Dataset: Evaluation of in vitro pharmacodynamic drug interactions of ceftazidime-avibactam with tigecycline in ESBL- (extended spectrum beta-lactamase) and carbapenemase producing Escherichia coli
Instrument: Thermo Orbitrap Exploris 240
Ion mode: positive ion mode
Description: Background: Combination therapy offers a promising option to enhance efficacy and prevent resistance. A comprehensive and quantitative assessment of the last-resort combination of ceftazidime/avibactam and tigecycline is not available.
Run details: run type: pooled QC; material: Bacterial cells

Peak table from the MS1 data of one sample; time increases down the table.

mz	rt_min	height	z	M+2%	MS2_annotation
116.0705	0.01	2.4e7	-	-
116.0705	0.15	2.5e7	-	-
122.0810	0.18	1.4e7	1	-
116.0705	0.24	2.3e7	-	-
122.0810	0.24	1.4e7	1	-
116.0705	0.27	2.2e7	-	-
122.0810	0.27	1.4e7	-	-
116.0705	0.38	2.4e7	-	-
122.0810	0.47	1.5e7	-	-
122.0811	0.50	1.3e7	-	-
116.0705	0.55	2.3e7	-	-
116.0705	0.66	2.3e7	-	-
122.0810	0.67	1.4e7	-	-
628.1939	0.71	1.8e8	1	33
371.1010	0.71	1.1e8	1	15
554.1754	0.71	8.7e7	1	25
223.0635	0.71	2.8e7	1	9
445.1198	0.71	2.2e7	1	18
355.0697	0.71	2.2e7	-	-
537.1490	0.71	1.2e7	1	26
519.1384	0.71	1.0e7	1	24
297.0822	0.71	8.5e6	1	17
463.1303	0.71	8.3e6	1	21
429.0885	0.74	8.5e6	1	20
702.2125	0.75	1.2e8	1	41
776.2311	0.75	6.3e7	1	50
850.2497	0.75	1.9e7	1	58
663.4528	0.75	1.3e7	1	11
326.3779	0.77	1.5e7	1	3	C22H48N+
116.0705	0.80	2.4e7	-	-
304.2997	0.81	1.2e7	-	-	C21H38N [M]+
439.2914	0.84	1.1e8	1	-	C22H39N4O5+
441.3070	0.84	7.5e7	-	-
211.1440	0.84	2.4e7	1	-
514.3232	0.84	1.4e7	-	-	C24H44N5O7+
491.2862	0.84	7.9e6	-	-	C25H39N4O6+
342.2022	0.86	3.8e7	-	-	C16H28N3O5+
356.2179	0.86	1.2e7	-	-
197.1284	0.86	1.1e7	-	-
100.0756	0.91	2.0e7	-	-
